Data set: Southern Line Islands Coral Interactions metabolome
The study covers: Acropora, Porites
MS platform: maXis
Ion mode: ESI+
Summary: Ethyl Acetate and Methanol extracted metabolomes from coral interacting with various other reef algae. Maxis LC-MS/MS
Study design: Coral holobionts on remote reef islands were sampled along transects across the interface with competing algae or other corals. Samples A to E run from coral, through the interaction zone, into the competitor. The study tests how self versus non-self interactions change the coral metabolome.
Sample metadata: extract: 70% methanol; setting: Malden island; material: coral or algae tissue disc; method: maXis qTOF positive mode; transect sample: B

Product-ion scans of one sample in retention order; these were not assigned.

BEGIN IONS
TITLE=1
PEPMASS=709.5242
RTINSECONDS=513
109.105 3
155.011 10
185.122 3
311.128 3
355.247 4
371.231 4
377.242 100
378.197 3
378.246 23
379.254 11
423.350 5
448.360 4
484.473 3
707.370 4
END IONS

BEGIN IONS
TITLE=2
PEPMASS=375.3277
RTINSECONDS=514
98.985 78
109.103 40
153.090 40
155.011 100
182.176 41
202.167 45
212.153 41
239.098 47
249.107 41
331.195 42
371.223 67
372.229 45
373.224 50
375.325 90
END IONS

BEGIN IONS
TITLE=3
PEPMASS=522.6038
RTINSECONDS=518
102.063 17
123.078 14
165.105 14
275.093 14
277.137 24
287.223 16
343.227 14
355.158 16
423.229 19
432.364 14
479.274 18
502.310 14
519.456 15
522.599 100
END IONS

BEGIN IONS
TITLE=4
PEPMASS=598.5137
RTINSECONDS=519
103.038 91
149.109 94
153.130 81
173.133 92
175.137 92
183.091 81
249.152 92
307.215 83
315.228 100
331.156 84
365.243 89
415.201 86
493.402 81
595.827 84
END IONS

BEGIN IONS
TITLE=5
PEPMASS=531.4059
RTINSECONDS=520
297.154 57
319.132 42
389.345 36
417.341 36
435.307 41
447.319 37
473.387 40
475.320 38
475.377 40
496.333 47
529.280 57
529.416 70
531.401 100
531.412 59
END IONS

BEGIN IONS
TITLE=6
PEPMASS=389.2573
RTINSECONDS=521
98.081 45
107.083 35
121.108 43
123.081 41
149.023 35
167.005 34
167.162 37
179.141 100
223.056 61
264.235 36
287.223 46
295.317 34
329.198 37
330.985 35
END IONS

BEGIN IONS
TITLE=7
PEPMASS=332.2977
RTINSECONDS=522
91.051 90
113.055 80
124.123 100
131.083 90
173.049 78
187.144 80
199.060 75
203.099 71
250.179 71
261.216 82
263.076 76
277.147 90
285.176 92
317.170 86
END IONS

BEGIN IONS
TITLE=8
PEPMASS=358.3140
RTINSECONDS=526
105.073 42
109.101 42
125.098 100
147.116 41
165.082 44
171.040 45
183.120 65
198.132 54
201.127 47
225.008 44
249.938 42
279.032 43
284.297 46
341.232 48
END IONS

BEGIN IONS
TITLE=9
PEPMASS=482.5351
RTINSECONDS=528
113.070 7
193.166 7
230.945 7
254.281 20
306.152 7
376.246 7
413.281 7
439.327 12
464.520 11
465.535 10
479.278 13
480.268 9
480.874 7
482.531 100
END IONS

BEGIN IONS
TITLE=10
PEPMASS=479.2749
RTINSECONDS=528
135.122 39
156.151 37
184.072 59
221.164 39
237.105 53
254.279 83
273.155 38
421.348 46
464.511 45
476.377 59
477.325 40
477.364 44
477.394 54
479.270 100
END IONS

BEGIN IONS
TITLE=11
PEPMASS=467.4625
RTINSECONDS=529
97.072 16
123.043 16
137.132 24
180.172 22
208.170 26
240.267 35
280.301 36
406.442 30
407.420 17
432.421 25
433.423 22
449.446 100
450.444 70
451.435 20
END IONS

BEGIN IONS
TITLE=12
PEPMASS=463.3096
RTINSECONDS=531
123.118 24
154.136 22
179.031 23
179.114 23
211.096 28
233.113 26
277.147 32
351.183 32
421.282 26
425.271 25
449.441 44
453.228 22
461.338 48
463.303 100
END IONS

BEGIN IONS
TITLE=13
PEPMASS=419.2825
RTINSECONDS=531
84.044 65
155.012 62
195.107 60
199.097 64
201.011 64
206.117 64
209.131 58
222.079 70
225.163 96
273.182 65
350.354 62
361.264 100
373.240 74
417.254 96
END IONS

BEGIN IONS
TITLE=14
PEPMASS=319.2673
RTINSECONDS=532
105.069 71
107.088 54
111.120 53
117.103 49
119.086 100
135.116 76
153.124 45
159.116 63
163.035 48
181.953 53
185.131 66
186.144 46
187.223 46
214.137 46
END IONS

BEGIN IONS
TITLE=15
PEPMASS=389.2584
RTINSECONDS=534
95.086 90
120.015 90
170.106 81
175.026 84
182.125 84
191.185 86
195.059 91
211.070 79
216.102 79
261.219 88
277.147 83
297.336 86
333.189 86
387.203 100
END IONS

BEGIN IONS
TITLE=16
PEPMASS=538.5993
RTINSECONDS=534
97.063 13
98.067 12
132.985 12
137.095 13
193.157 14
305.247 12
311.141 13
312.167 12
473.395 14
478.306 13
495.262 20
521.590 13
536.608 57
538.591 100
END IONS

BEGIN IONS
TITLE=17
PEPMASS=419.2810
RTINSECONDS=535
111.117 92
155.011 67
165.049 64
179.141 67
194.082 61
216.919 63
236.899 59
247.095 71
263.156 72
305.063 59
343.153 63
345.251 68
401.192 61
401.302 100
END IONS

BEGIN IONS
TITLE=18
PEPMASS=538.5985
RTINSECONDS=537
114.066 14
151.074 14
151.148 23
282.312 31
297.241 16
307.187 14
328.174 15
436.495 14
495.264 18
496.266 31
505.281 15
536.332 14
536.577 100
536.607 77
END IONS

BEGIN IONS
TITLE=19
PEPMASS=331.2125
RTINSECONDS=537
121.102 27
134.096 30
139.105 30
141.072 34
161.124 34
162.078 40
163.076 26
169.018 30
173.010 33
189.085 28
215.129 35
223.009 28
240.266 38
331.209 100
END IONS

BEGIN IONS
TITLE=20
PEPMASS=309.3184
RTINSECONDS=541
91.053 48
123.039 44
125.060 48
137.040 58
138.050 55
160.121 61
184.102 58
196.009 48
210.128 45
211.148 46
212.069 50
242.040 45
253.129 47
305.143 100
END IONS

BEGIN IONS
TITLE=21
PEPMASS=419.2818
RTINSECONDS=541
98.988 70
105.068 66
149.061 68
170.117 64
185.108 66
205.161 64
209.077 67
222.911 64
350.258 70
364.316 66
417.196 68
417.257 87
417.294 100
417.340 74
END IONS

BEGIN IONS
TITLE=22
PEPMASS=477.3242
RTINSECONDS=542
125.091 21
151.104 20
153.053 60
193.202 23
247.126 19
304.154 21
365.192 67
366.189 29
417.368 23
421.270 26
455.225 20
475.283 19
475.339 41
477.320 100
END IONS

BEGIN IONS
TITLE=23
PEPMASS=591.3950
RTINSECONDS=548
133.089 18
151.148 18
237.123 16
291.116 17
295.178 16
298.309 23
372.318 17
588.411 25
588.478 25
589.408 42
589.430 31
589.449 22
589.464 29
591.393 100
END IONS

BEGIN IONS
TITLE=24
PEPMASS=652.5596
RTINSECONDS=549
109.105 25
171.073 29
223.095 100
224.108 24
279.084 43
284.152 38
286.078 25
287.318 31
309.205 25
336.151 26
353.162 35
438.504 28
650.299 26
650.417 31
END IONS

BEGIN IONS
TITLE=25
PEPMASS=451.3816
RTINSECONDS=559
96.087 41
109.064 38
109.105 40
114.091 56
155.108 40
193.077 40
194.085 39
230.202 41
253.116 40
277.144 41
307.180 38
362.309 42
449.245 57
449.281 100
END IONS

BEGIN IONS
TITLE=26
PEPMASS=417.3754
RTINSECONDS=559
111.093 35
123.037 40
124.119 34
191.067 37
215.123 34
237.148 34
281.031 37
283.096 42
347.192 39
347.225 33
359.285 33
401.298 37
415.353 100
417.370 98
END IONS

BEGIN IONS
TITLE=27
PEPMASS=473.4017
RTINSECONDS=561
151.075 13
153.058 13
160.058 14
172.113 14
173.118 16
174.100 13
233.154 15
397.470 15
413.343 15
415.368 15
417.375 15
471.269 26
471.375 35
473.398 100
END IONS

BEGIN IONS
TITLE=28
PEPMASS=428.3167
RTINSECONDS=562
90.977 43
136.130 43
139.084 38
153.127 37
157.108 38
158.966 100
231.981 40
267.130 39
273.107 37
297.178 37
332.240 38
397.168 38
426.220 37
428.314 84
END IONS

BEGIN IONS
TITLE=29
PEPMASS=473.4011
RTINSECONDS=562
153.092 16
201.074 15
305.125 18
387.309 25
415.397 16
427.301 16
457.338 17
459.343 24
459.560 16
471.195 15
471.292 16
471.340 20
471.378 22
473.398 100
END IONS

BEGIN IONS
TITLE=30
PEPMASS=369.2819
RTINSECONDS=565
95.090 57
96.095 61
109.097 57
121.084 70
133.126 58
137.131 57
142.995 62
146.998 91
163.144 70
165.092 83
193.084 59
237.188 70
256.178 62
308.326 100
END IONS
